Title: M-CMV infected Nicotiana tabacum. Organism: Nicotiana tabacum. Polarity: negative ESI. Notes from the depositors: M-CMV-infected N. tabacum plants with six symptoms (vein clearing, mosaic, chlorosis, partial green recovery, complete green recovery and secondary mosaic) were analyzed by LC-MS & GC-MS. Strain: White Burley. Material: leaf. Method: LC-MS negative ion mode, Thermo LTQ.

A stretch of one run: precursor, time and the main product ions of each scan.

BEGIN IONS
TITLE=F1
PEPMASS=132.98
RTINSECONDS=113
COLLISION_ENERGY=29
114.79 1
132.94 100
END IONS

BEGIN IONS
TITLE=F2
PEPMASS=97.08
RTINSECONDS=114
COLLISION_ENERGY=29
52.74 3
96.74 100
END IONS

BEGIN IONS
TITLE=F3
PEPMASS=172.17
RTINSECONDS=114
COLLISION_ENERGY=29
71.88 1
72.90 3
152.98 45
153.94 100
154.91 2
172.02 89
END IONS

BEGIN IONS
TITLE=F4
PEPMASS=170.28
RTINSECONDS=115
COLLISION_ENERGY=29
71.77 4
152.03 47
153.01 100
154.05 5
170.01 28
END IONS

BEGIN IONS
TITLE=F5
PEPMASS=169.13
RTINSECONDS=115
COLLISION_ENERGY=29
71.80 4
151.19 6
152.05 100
152.99 57
169.00 21
END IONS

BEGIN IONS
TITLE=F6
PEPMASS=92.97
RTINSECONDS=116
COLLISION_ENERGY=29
61.96 1
92.71 100
END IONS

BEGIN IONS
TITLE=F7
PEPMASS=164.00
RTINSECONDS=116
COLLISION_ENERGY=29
71.75 2
118.93 1
146.96 100
147.92 3
163.89 78
END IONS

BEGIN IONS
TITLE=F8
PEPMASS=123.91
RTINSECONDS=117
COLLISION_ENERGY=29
59.77 2
61.72 100
78.04 1
79.57 83
91.86 3
92.88 2
103.91 4
104.96 6
123.82 19
END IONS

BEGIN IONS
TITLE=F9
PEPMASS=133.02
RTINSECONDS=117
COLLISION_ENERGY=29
115.00 1
132.90 100
END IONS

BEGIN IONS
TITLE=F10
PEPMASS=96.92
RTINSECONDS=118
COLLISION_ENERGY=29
52.73 3
96.74 100
END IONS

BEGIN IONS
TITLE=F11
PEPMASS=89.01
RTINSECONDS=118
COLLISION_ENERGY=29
87.75 15
88.79 100
END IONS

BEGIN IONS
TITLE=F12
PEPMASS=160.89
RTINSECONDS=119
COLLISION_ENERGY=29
58.71 2
70.84 1
72.80 5
84.86 2
88.89 5
96.91 3
98.77 2
100.86 7
102.63 2
112.86 6
114.97 3
116.80 100
118.02 1
128.91 2
129.80 4
130.75 14
132.77 9
142.96 7
161.03 11
END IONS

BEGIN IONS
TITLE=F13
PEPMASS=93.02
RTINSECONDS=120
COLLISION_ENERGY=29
72.93 1
92.83 100
END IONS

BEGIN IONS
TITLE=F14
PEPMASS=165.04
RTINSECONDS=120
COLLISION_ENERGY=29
73.64 12
74.78 12
75.76 4
86.97 4
92.92 7
100.87 8
101.82 26
102.87 9
117.87 4
118.87 7
120.82 26
131.92 5
132.99 17
133.94 10
136.09 18
136.84 48
146.88 100
147.96 15
148.88 30
149.88 6
150.90 7
165.07 27
END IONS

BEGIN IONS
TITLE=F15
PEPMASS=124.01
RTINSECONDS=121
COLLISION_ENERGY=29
59.81 2
61.62 100
79.63 77
90.83 1
91.79 2
92.93 2
103.80 5
104.86 9
105.93 2
123.77 16
END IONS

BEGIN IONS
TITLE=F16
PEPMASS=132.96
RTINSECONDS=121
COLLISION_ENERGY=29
114.93 2
132.85 100
END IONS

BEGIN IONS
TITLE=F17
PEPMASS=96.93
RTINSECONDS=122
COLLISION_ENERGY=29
52.59 3
96.63 100
END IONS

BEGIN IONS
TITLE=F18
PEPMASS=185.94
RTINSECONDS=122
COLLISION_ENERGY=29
90.90 3
91.87 3
92.91 2
116.05 3
116.98 2
122.07 3
122.88 5
123.81 7
124.97 100
125.84 3
134.97 3
140.89 7
142.03 3
146.35 7
147.06 3
148.03 6
148.76 2
166.00 9
166.81 16
167.94 8
168.94 3
186.04 10
END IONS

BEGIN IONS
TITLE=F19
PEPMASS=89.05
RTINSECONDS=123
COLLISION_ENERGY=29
88.01 21
88.84 100
END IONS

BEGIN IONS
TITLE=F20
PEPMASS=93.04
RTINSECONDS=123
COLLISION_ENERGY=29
60.98 1
92.66 100
END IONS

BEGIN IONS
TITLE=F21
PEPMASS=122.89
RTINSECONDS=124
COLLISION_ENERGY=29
58.81 4
59.57 2
61.84 2
77.76 9
78.73 3
90.97 2
93.88 3
103.90 6
104.94 7
122.84 100
END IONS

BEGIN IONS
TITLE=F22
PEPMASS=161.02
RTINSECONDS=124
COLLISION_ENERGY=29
58.74 3
70.73 1
72.82 5
82.85 2
84.85 3
86.92 1
88.84 5
96.72 4
100.76 8
102.62 2
112.94 7
114.81 2
116.67 100
117.96 1
128.87 1
130.27 3
130.95 13
131.82 2
132.96 12
142.80 4
146.90 3
160.89 10
END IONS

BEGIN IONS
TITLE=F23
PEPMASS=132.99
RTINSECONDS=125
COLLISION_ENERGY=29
114.85 1
132.88 100
END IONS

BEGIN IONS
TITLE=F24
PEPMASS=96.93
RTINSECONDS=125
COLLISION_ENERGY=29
52.72 3
96.72 100
END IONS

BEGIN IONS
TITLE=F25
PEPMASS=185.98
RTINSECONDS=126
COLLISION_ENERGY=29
89.88 8
90.89 13
91.83 21
92.79 12
115.86 17
116.85 6
121.75 6
122.86 7
123.78 35
124.81 34
140.42 8
141.04 27
141.86 7
145.90 9
146.96 36
147.86 27
149.02 9
165.92 34
166.86 100
167.88 48
169.02 7
186.03 12
END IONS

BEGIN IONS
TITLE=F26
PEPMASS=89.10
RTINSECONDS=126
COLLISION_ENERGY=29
58.97 1
75.97 1
88.72 100
END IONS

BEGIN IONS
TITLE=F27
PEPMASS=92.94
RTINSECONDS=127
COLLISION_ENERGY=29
59.91 1
60.90 1
91.07 1
92.80 100
END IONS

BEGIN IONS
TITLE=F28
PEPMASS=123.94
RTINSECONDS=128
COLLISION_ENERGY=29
61.68 100
79.08 22
79.83 54
91.80 2
92.99 1
103.80 2
104.92 8
105.76 1
123.82 20
END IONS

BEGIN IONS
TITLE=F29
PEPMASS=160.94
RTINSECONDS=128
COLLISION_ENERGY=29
58.87 3
70.75 2
72.82 7
82.84 2
84.90 2
86.65 1
88.77 7
96.85 5
98.94 2
100.86 9
112.83 9
114.72 4
115.82 2
116.73 100
128.84 2
129.76 1
130.96 15
132.10 2
132.88 8
141.95 1
142.89 5
160.87 11
END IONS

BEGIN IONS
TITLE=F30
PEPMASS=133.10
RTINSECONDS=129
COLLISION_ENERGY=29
114.80 2
132.92 100
END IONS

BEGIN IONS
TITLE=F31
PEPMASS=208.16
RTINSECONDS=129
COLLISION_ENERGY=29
119.05 6
119.88 18
120.95 11
144.88 4
146.01 8
147.07 2
164.03 100
165.02 8
177.03 2
188.91 3
189.86 7
190.93 2
208.07 2
END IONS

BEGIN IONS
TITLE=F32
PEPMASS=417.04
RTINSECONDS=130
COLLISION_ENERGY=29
206.90 1
208.01 100
END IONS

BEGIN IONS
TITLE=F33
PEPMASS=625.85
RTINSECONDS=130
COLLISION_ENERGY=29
208.17 5
371.18 1
372.46 2
381.30 1
414.43 26
415.40 100
416.30 39
417.17 13
493.38 2
563.20 4
580.54 2
606.54 4
607.40 2
END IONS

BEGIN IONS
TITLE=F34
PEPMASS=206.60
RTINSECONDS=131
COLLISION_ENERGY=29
117.96 4
118.99 17
119.99 11
143.98 3
145.00 7
146.01 3
162.02 5
163.04 100
175.88 1
176.93 1
187.96 3
188.99 6
189.86 2
END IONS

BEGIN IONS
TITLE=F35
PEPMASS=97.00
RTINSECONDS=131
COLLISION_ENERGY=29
52.74 3
96.67 100
END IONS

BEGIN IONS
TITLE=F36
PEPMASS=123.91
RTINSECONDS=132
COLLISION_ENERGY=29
59.77 2
61.70 100
79.59 70
91.80 2
93.04 1
103.68 4
104.90 7
105.72 2
123.77 17
END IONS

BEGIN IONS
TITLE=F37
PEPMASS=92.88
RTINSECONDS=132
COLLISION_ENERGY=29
61.01 1
92.74 100
END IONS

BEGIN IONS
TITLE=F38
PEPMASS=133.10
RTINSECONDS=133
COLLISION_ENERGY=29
114.88 2
132.88 100
END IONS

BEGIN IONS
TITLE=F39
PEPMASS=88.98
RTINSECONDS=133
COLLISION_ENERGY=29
58.91 1
60.96 1
70.88 1
88.78 100
END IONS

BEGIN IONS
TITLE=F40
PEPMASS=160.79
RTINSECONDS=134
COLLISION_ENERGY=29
58.79 4
72.77 7
74.74 1
82.85 2
84.77 2
86.73 2
88.74 5
96.87 5
98.81 2
100.87 8
102.75 2
112.83 9
114.59 5
116.85 100
128.87 3
129.94 4
130.91 17
132.16 1
132.81 14
142.96 6
146.81 1
160.88 9
END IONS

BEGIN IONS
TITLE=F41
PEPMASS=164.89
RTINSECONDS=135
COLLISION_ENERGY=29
60.90 6
73.61 26
74.74 17
75.70 6
92.71 17
99.86 11
100.72 18
101.82 26
102.88 8
117.89 6
118.89 8
120.75 42
131.98 12
132.96 33
136.05 30
136.96 60
146.20 9
146.95 100
147.91 10
148.88 55
149.92 7
164.83 29
END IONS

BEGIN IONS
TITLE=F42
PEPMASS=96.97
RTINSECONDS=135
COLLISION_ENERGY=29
52.72 3
96.77 100
END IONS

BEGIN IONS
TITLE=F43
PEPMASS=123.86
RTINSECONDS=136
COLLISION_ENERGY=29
59.63 1
61.75 100
78.59 3
79.69 72
91.81 2
103.93 4
104.91 9
105.92 4
123.83 24
END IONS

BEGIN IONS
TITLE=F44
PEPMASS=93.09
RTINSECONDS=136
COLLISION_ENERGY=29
91.68 10
92.78 100
END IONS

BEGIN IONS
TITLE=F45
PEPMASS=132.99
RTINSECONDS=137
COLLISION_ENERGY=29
114.90 2
132.90 100
END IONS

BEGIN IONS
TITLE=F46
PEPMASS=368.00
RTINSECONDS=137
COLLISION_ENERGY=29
112.70 1
118.86 1
142.89 3
160.81 4
178.92 100
193.12 3
250.00 2
250.73 8
350.13 66
END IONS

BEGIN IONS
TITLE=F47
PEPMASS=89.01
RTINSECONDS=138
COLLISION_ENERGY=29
87.87 19
88.78 100
END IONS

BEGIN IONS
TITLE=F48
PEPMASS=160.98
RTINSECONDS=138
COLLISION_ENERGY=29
58.85 3
72.62 7
74.70 2
82.88 3
84.91 2
88.83 7
96.89 5
98.68 3
100.74 12
102.87 2
112.78 10
114.77 3
116.74 100
128.94 2
129.92 5
130.99 24
132.19 5
132.96 13
141.78 1
142.83 5
146.89 2
160.89 16
END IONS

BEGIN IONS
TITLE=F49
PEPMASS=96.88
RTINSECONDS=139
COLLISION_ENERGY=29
52.74 3
96.69 100
END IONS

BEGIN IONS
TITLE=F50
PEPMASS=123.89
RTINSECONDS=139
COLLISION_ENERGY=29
61.63 100
79.47 77
90.78 2
91.71 2
92.90 2
103.73 2
104.80 10
105.83 2
123.91 19
END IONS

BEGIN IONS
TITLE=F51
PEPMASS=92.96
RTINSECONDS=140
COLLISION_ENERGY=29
73.88 1
92.81 100
END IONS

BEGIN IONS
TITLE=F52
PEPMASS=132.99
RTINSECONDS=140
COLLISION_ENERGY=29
114.90 2
132.95 100
END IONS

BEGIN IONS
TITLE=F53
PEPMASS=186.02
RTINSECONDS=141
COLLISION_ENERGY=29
89.78 5
90.76 16
91.82 28
92.80 18
115.81 13
116.90 9
121.87 14
122.96 10
123.94 39
124.99 46
140.97 29
142.07 6
142.95 6
146.05 8
146.93 40
148.00 46
149.00 15
154.93 10
166.00 37
166.91 100
168.01 54
186.13 9
END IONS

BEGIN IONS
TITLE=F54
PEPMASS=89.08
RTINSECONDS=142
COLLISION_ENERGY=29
87.95 15
88.85 100
END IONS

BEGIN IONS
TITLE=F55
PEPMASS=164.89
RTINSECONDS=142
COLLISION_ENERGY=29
59.02 6
59.96 5
71.89 5
73.75 15
74.91 14
75.84 5
92.78 10
101.00 18
101.91 17
119.70 7
120.93 33
131.67 7
132.95 19
133.81 5
135.73 18
136.81 62
146.14 6
147.03 100
148.30 16
149.05 40
150.00 7
164.94 24
END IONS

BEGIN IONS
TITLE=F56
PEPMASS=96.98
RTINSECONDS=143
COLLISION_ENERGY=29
52.72 2
96.69 100
END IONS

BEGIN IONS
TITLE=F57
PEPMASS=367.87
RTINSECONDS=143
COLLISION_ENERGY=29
178.89 6
350.12 100
END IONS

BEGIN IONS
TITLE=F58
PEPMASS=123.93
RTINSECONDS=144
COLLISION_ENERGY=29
59.82 1
61.74 100
79.69 73
91.61 3
94.68 1
103.98 4
104.97 6
105.85 2
123.85 22
END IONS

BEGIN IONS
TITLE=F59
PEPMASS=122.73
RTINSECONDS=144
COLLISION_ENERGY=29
58.96 1
59.86 6
77.81 10
94.95 1
103.88 1
104.82 4
107.94 2
122.86 100
END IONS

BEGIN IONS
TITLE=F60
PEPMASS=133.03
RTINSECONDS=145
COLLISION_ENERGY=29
114.82 2
132.83 100
END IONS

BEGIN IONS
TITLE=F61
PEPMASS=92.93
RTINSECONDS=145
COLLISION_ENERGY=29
60.94 1
92.79 100
END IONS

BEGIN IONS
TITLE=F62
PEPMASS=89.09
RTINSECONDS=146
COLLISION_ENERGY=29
87.94 18
88.93 100
END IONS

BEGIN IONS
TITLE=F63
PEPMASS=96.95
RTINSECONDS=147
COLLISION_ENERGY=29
52.67 3
96.69 100
END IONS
